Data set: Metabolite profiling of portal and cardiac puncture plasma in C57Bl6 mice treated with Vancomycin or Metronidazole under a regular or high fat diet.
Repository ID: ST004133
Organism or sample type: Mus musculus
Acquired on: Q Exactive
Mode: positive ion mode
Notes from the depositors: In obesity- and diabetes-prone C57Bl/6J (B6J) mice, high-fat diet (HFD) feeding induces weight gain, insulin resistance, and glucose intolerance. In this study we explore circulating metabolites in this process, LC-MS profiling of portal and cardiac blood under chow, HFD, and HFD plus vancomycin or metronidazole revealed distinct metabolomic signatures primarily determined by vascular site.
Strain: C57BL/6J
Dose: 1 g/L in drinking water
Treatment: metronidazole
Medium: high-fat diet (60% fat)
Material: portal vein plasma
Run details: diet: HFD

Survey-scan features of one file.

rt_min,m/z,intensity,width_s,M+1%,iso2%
7.49,222.078,3.4e5,2,11,-
7.50,242.924,2.4e5,5,-,-
7.50,247.056,2.3e5,2,-,-
7.50,72.080,3.3e6,1,-,-
7.50,142.085,2.3e5,7,-,-
7.51,102.127,2.1e6,1,-,-
7.51,433.997,8.0e5,3,9,2
7.51,366.010,7.5e5,3,9,-
7.51,501.984,5.5e5,3,-,-
7.51,569.971,2.7e5,2,-,-
7.51,118.080,2.3e5,4,-,-
7.52,369.096,1.8e6,3,14,-
7.52,379.246,2.8e5,3,-,-
7.52,573.057,2.3e5,2,17,-
7.52,230.036,2.2e6,3,7,-
7.52,437.083,4.1e5,3,-,-
7.52,261.143,3.9e5,3,-,-
7.52,505.070,3.3e5,3,15,-
7.52,86.096,2.7e5,8,-,-
7.53,222.147,3.2e5,3,20,-
7.53,203.076,2.3e5,3,-,-
7.53,80.131,3.3e6,1,-,-
7.53,301.109,1.8e6,3,11,-
7.53,580.430,1.1e6,3,34,6
7.53,602.412,5.4e5,3,34,-
7.53,119.083,3.1e5,3,-,-
7.53,421.256,1.0e6,5,42,-
7.53,440.169,6.1e5,3,20,-
7.53,123.055,2.8e5,3,-,-
7.53,140.999,2.4e5,8,-,-
7.53,508.156,2.3e5,3,-,-
7.54,141.065,1.8e6,2,6,-
7.54,448.219,3.6e5,3,18,-
7.54,758.562,3.3e5,5,43,-
7.54,786.593,2.9e5,8,-,-
7.54,178.023,2.4e5,4,-,-
7.54,125.129,5.0e5,3,-,-
7.54,238.086,4.0e5,3,-,-
7.55,148.096,7.9e5,6,8,-
7.55,130.086,1.2e6,4,8,-
7.55,306.073,6.3e5,4,-,-
7.55,550.384,6.0e5,3,33,-
7.55,309.159,6.0e5,3,-,-
7.55,572.366,5.7e5,3,34,-
7.55,377.146,5.1e5,3,-,-
7.56,102.127,2.3e6,3,7,-
7.56,118.122,2.0e6,2,-,-
7.56,127.086,5.3e5,3,10,-
7.56,81.017,4.3e5,124,-,-
7.56,151.096,2.6e5,12,-,-
7.57,578.414,4.3e5,4,38,-
7.57,592.331,3.7e5,5,-,-
7.57,729.376,2.5e5,3,32,19
7.57,260.159,4.0e5,3,14,-
7.57,118.122,2.5e6,2,8,-
7.57,102.127,2.5e6,5,7,-
7.57,658.304,6.8e5,3,34,11
7.58,470.157,2.8e5,3,22,-
7.58,614.335,2.7e5,4,42,-
7.59,591.321,1.5e6,4,-,-
7.59,402.169,1.1e6,3,-,-
7.59,105.110,7.4e5,3,-,-
7.59,216.984,4.2e5,4,-,-
7.59,130.122,1.3e6,2,-,-
7.59,548.370,8.0e5,4,37,-
7.59,98.984,2.5e5,5,-,-
7.60,132.101,2.6e6,3,-,-
7.60,173.020,1.3e6,5,-,-
7.61,574.380,9.6e5,4,31,-
7.61,260.184,8.0e5,3,14,-
7.61,195.002,5.9e5,5,-,-
7.61,232.916,3.6e5,4,-,-
7.61,142.947,2.3e6,4,-,-
7.61,130.122,1.8e6,2,10,-
7.61,164.929,1.5e6,4,-,-
7.62,195.122,4.3e5,11,-,-
7.62,262.905,2.8e5,3,-,-
7.62,118.086,2.8e6,1,-,-
7.62,144.981,2.9e5,9,-,-
7.62,116.106,2.4e5,4,-,-
7.63,184.072,6.3e5,5,5,-
7.63,547.356,1.6e6,5,-,-
7.64,634.304,5.7e5,4,37,12
7.64,173.200,3.1e5,15,-,-
7.64,144.065,3.0e5,3,-,-
7.64,560.365,2.6e5,3,30,-
7.64,206.039,2.3e5,2,-,-
7.64,162.075,3.4e6,2,6,-
7.65,122.924,1.2e6,1,-,-
7.65,128.106,6.6e5,4,11,-
7.65,104.070,6.4e5,3,3,-
7.65,590.355,3.7e5,2,31,-
7.65,572.366,3.0e5,3,43,-
7.65,396.161,2.6e5,3,21,-
7.65,400.107,2.3e5,4,-,-
7.65,180.903,7.7e5,2,-,-
7.65,174.895,7.0e5,1,-,-
7.65,242.924,5.1e5,2,-,-
7.65,584.290,4.3e5,3,34,-
7.65,401.259,2.8e5,3,-,-
7.66,538.384,1.9e6,3,31,6
7.66,132.101,1.2e6,8,-,-
7.66,158.921,1.1e6,2,-,-
7.66,650.278,4.8e5,2,31,-
7.66,443.270,4.8e5,3,43,-
7.66,550.384,1.9e6,3,36,-
7.66,196.877,1.4e6,2,-,-
7.66,258.898,1.3e6,2,2,18
7.66,588.339,6.6e5,3,27,-
7.66,106.950,6.1e5,9,-,-
7.66,628.294,3.1e5,2,36,-
7.66,264.863,2.6e5,2,-,-
7.66,280.837,3.9e5,2,-,-
7.66,237.986,2.6e5,2,-,-
7.66,510.353,2.4e5,3,34,-
7.67,174.895,2.3e6,1,-,-
7.67,233.077,3.4e5,4,-,-
7.67,176.893,3.2e5,4,-,-
7.67,342.858,3.2e5,2,-,-
7.67,453.734,3.0e5,3,46,-
7.67,189.051,2.5e5,3,-,-
7.67,576.339,7.0e5,3,31,-
7.67,644.268,5.4e5,2,33,-
7.67,123.927,5.0e5,1,-,-
7.67,426.819,3.8e5,3,-,-
7.67,364.798,3.3e5,2,-,-
7.67,510.781,3.1e5,3,-,-
7.67,480.342,2.4e5,3,-,-
7.68,212.851,3.0e6,4,-,-
7.68,190.911,2.6e6,6,2,-
7.68,214.849,7.0e5,4,-,-
7.68,296.811,7.3e5,4,-,-
7.68,380.772,5.8e5,3,-,-
7.68,382.770,2.2e5,3,-,-
7.69,696.672,2.6e5,3,-,-
7.69,358.832,1.6e6,4,5,28
7.69,442.793,1.5e6,4,5,36
7.69,276.869,1.4e6,5,-,-
7.69,464.199,3.9e5,2,-,-
7.69,690.250,3.4e5,4,-,-
7.69,778.634,2.5e5,3,-,-
7.69,464.733,2.3e5,3,-,-
7.70,542.728,3.4e6,3,8,54
7.70,606.291,3.3e6,4,35,10
7.70,374.806,2.5e6,3,5,37
7.70,526.754,1.3e6,4,8,37
7.70,626.688,1.0e6,3,-,-
7.70,294.841,9.0e5,3,-,-
7.70,252.044,8.3e5,5,-,-
7.70,710.647,6.9e5,3,-,-
7.70,86.096,6.3e5,5,-,-
7.70,628.686,5.8e5,3,-,-
7.70,712.646,5.6e5,2,-,-
7.70,610.713,5.6e5,3,-,-
7.70,126.920,4.7e5,3,-,-
7.70,694.673,4.4e5,2,-,-
7.70,462.763,4.3e5,2,-,-
7.70,794.608,4.3e5,3,-,-
7.70,79.989,3.9e5,4,-,-
7.70,275.875,3.0e5,4,-,-
7.70,612.712,2.7e5,3,-,-
7.70,796.606,2.6e5,2,-,-
7.70,192.909,3.9e5,6,-,-
7.70,546.724,3.6e5,3,-,-
7.71,167.153,4.5e5,18,-,-
7.71,210.881,4.0e5,3,-,-
7.71,570.342,2.5e5,3,-,-
7.71,254.159,2.2e5,5,-,-
7.71,642.252,2.0e6,4,31,10
7.71,726.212,5.9e5,4,36,25
7.71,548.369,5.2e5,5,38,-
7.72,730.243,1.8e6,3,41,28
7.72,586.324,3.5e5,4,-,-
7.73,798.229,2.6e5,4,-,-
7.73,630.309,1.0e6,5,36,11
7.73,714.269,5.2e5,4,-,-
7.73,131.090,3.2e5,4,-,-
7.73,126.920,2.5e5,2,-,-
7.73,702.212,2.3e5,3,-,-
7.73,207.206,2.3e5,7,-,-
7.74,618.252,7.7e5,3,25,-
7.74,279.937,4.7e5,3,-,-
7.74,363.897,3.9e5,3,-,-
7.74,750.210,3.6e5,3,-,-
7.74,86.096,1.5e6,5,9,-
7.74,195.976,3.2e6,3,5,15
7.74,666.252,1.1e6,3,38,16
7.74,261.926,7.0e5,3,-,-
7.74,556.276,6.8e5,3,27,-
7.74,584.307,6.3e5,4,48,-
7.74,728.227,3.3e5,2,-,-
7.74,345.887,3.2e5,3,-,-
7.74,225.969,2.8e5,3,-,-
7.74,645.271,2.6e5,3,-,-
7.74,329.913,2.2e5,3,-,-
7.75,347.923,3.1e5,3,-,-
7.75,130.049,1.6e6,2,8,-
7.75,245.952,5.0e5,3,-,-
7.76,223.971,1.5e6,3,6,-
7.76,644.268,8.8e5,3,-,-
